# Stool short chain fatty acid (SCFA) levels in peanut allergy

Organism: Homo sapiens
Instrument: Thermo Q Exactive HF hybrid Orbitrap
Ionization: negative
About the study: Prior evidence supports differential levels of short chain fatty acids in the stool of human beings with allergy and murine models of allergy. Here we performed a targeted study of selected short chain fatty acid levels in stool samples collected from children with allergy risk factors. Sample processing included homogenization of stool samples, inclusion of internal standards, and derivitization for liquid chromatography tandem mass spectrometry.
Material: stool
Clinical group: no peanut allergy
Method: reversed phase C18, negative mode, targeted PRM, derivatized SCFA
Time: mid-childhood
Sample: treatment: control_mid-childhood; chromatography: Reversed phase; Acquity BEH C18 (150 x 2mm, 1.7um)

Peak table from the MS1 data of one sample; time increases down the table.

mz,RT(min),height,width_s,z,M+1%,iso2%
233.0870,9.42,8.4e4,36,-,-,-
154.0401,9.42,8.3e4,49,-,-,-
243.1481,9.43,7.1e5,6,-,-,-
329.1930,9.43,1.4e5,6,-,-,-
171.0402,9.43,9.1e4,22,-,-,-
341.1117,9.43,9.0e4,18,-,-,-
251.0899,9.43,8.8e4,44,-,-,-
290.1009,9.43,8.5e4,59,-,-,-
265.1208,9.43,8.4e4,26,-,-,-
337.1534,9.43,7.7e4,25,-,-,-
229.0920,9.43,7.6e4,7,-,-,-
329.1369,9.43,7.6e4,25,-,-,-
202.0386,9.43,7.4e4,17,-,-,-
354.1434,9.43,6.8e4,7,-,-,-
279.0848,9.43,6.6e4,8,-,-,-
185.0560,9.44,1.3e5,58,-,-,-
242.1417,9.44,1.3e5,4,-,-,-
322.1422,9.44,7.3e4,26,-,-,-
269.0895,9.45,8.9e4,56,-,-,-
372.1427,9.45,7.7e4,4,-,-,-
382.1386,9.45,7.1e4,4,-,-,-
296.1001,9.45,6.4e4,5,-,-,-
229.0497,9.45,6.2e4,12,-,-,-
187.0732,9.45,2.0e5,6,-,-,-
254.0685,9.45,9.3e4,31,-,-,-
252.0738,9.45,9.1e4,41,-,-,-
279.1212,9.45,8.4e4,16,-,-,-
159.0402,9.45,8.4e4,85,-,-,-
213.0628,9.45,8.2e4,10,-,-,-
251.0686,9.45,8.2e4,22,-,-,-
281.0897,9.45,7.8e4,8,-,-,-
364.1280,9.45,7.3e4,12,-,-,-
282.1210,9.45,7.3e4,11,-,-,-
227.0572,9.45,7.3e4,7,-,-,-
229.1092,9.45,7.2e4,22,-,-,-
319.1063,9.45,6.8e4,11,-,-,-
344.1114,9.45,6.8e4,5,-,-,-
236.1039,9.48,5.7e5,6,-,-,-
301.1168,9.49,8.4e4,6,-,-,-
231.0631,9.49,7.9e4,24,-,-,-
299.1009,9.49,7.8e4,12,-,-,-
396.1541,9.49,7.5e4,3,-,-,-
151.0252,9.49,7.5e4,8,-,-,-
262.0847,9.49,7.4e4,8,-,-,-
200.0824,9.49,7.2e4,8,-,-,-
291.0849,9.49,6.7e4,4,-,-,-
366.1323,9.49,6.6e4,6,-,-,-
383.1591,9.49,6.5e4,9,-,-,-
170.0352,9.49,6.4e4,6,-,-,-
236.0940,9.49,8.0e4,63,-,-,-
345.1319,9.49,7.7e4,71,-,-,-
244.1032,9.49,5.8e4,3,-,-,-
334.1270,9.50,8.5e4,23,-,-,-
273.0744,9.50,6.9e4,7,-,-,-
320.1113,9.50,5.8e4,3,-,-,-
185.0666,9.50,5.6e4,8,-,-,-
216.0775,9.53,8.0e4,6,-,-,-
192.9282,9.54,7.2e4,8,-,-,-
331.0799,9.56,1.2e5,5,-,-,-
162.0494,9.56,9.7e4,42,-,-,-
185.0576,9.57,7.6e4,22,-,-,-
156.0769,9.57,7.1e4,12,-,-,-
322.1422,9.57,6.5e4,9,-,-,-
175.0506,9.57,6.0e4,7,-,-,-
367.1637,9.57,5.9e4,4,-,-,-
239.1050,9.58,2.6e5,39,-,-,-
259.1313,9.58,7.9e4,22,-,-,-
364.1280,9.58,6.9e4,7,-,-,-
229.0921,9.58,6.9e4,7,-,-,-
262.0847,9.58,6.8e4,6,-,-,-
349.1171,9.58,6.6e4,7,-,-,-
227.0573,9.58,6.5e4,4,-,-,-
301.1419,9.58,6.5e4,24,-,-,-
274.1312,9.58,6.3e4,5,-,-,-
182.0928,9.58,6.1e4,13,-,-,-
199.0984,9.59,8.4e4,56,-,-,-
215.0095,9.60,6.2e4,6,-,-,-
300.0991,9.61,2.6e5,5,-,-,-
427.1009,9.62,1.1e5,5,-,-,-
218.0568,9.62,5.9e4,6,-,-,-
189.0605,9.63,7.1e4,2,-,-,-
396.1540,9.63,6.3e4,3,-,-,-
177.0662,9.64,8.8e4,39,-,-,-
282.0998,9.64,8.4e4,30,-,-,-
311.1012,9.64,7.9e4,12,-,-,-
344.1113,9.64,7.3e4,15,-,-,-
268.1317,9.64,6.2e4,5,-,-,-
263.1150,9.64,6.2e4,4,-,-,-
160.0871,9.64,5.9e4,5,-,-,-
184.0276,9.64,5.6e4,4,-,-,-
249.0629,9.64,5.9e4,3,-,-,-
275.0997,9.66,9.5e5,5,-,-,-
277.0968,9.66,3.2e5,5,1,19,-
307.1105,9.66,1.6e5,4,-,-,-
199.0824,9.66,7.8e4,5,-,-,-
164.9264,9.66,7.0e4,20,-,-,-
239.1226,9.67,4.9e7,5,1,11,-
223.1277,9.67,5.2e5,5,1,14,-
240.1199,9.67,5.0e5,5,-,-,-
479.2533,9.67,2.2e5,4,-,-,-
